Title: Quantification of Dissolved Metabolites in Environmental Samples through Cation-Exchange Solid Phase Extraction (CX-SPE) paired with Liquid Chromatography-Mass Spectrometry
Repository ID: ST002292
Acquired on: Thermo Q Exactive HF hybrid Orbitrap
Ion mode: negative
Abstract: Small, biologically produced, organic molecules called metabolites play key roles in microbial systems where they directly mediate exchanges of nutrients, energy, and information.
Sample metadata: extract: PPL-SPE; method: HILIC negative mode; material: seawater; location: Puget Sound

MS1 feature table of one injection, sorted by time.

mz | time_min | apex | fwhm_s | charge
107.043 | 9.45 | 1.8e5 | 4 | -
297.154 | 9.46 | 4.4e4 | 54 | -
179.057 | 9.48 | 1.1e5 | 7 | -
346.872 | 9.48 | 1.0e5 | 7 | -
112.014 | 9.48 | 4.3e4 | 80 | -
149.083 | 9.48 | 4.2e4 | 6 | -
232.084 | 9.48 | 3.9e4 | 10 | -
152.046 | 9.49 | 9.3e4 | 9 | -
135.044 | 9.49 | 6.3e4 | 15 | -
193.073 | 9.49 | 6.0e4 | 8 | -
110.071 | 9.49 | 4.2e4 | 13 | -
90.009 | 9.51 | 1.9e5 | 9 | -
176.082 | 9.51 | 4.9e4 | 7 | -
115.029 | 9.51 | 4.0e4 | 10 | -
153.030 | 9.51 | 3.9e4 | 38 | -
135.019 | 9.51 | 3.7e4 | 12 | -
179.034 | 9.52 | 1.5e5 | 12 | -
167.053 | 9.52 | 1.0e5 | 71 | -
158.046 | 9.52 | 9.2e4 | 5 | -
112.039 | 9.52 | 5.2e4 | 15 | -
211.280 | 9.52 | 5.1e4 | 32 | -
212.018 | 9.52 | 4.9e4 | 42 | -
255.100 | 9.52 | 4.7e4 | 12 | -
226.073 | 9.52 | 4.5e4 | 18 | -
148.062 | 9.52 | 4.5e4 | 11 | -
158.035 | 9.52 | 4.4e4 | 10 | -
228.070 | 9.52 | 4.2e4 | 23 | -
223.074 | 9.52 | 3.7e4 | 13 | -
241.084 | 9.52 | 3.6e4 | 18 | -
177.040 | 9.54 | 6.1e4 | 18 | -
78.966 | 9.56 | 2.5e5 | 5 | -
250.037 | 9.56 | 1.4e5 | 81 | -
272.019 | 9.56 | 1.2e5 | 103 | -
94.962 | 9.56 | 5.7e4 | 54 | -
227.464 | 9.56 | 4.6e4 | 32 | -
288.059 | 9.56 | 4.0e4 | 37 | -
377.143 | 9.57 | 1.6e5 | 49 | -
355.101 | 9.57 | 7.2e4 | 25 | -
212.132 | 9.59 | 4.9e4 | 26 | -
223.025 | 9.60 | 4.1e4 | 9 | -
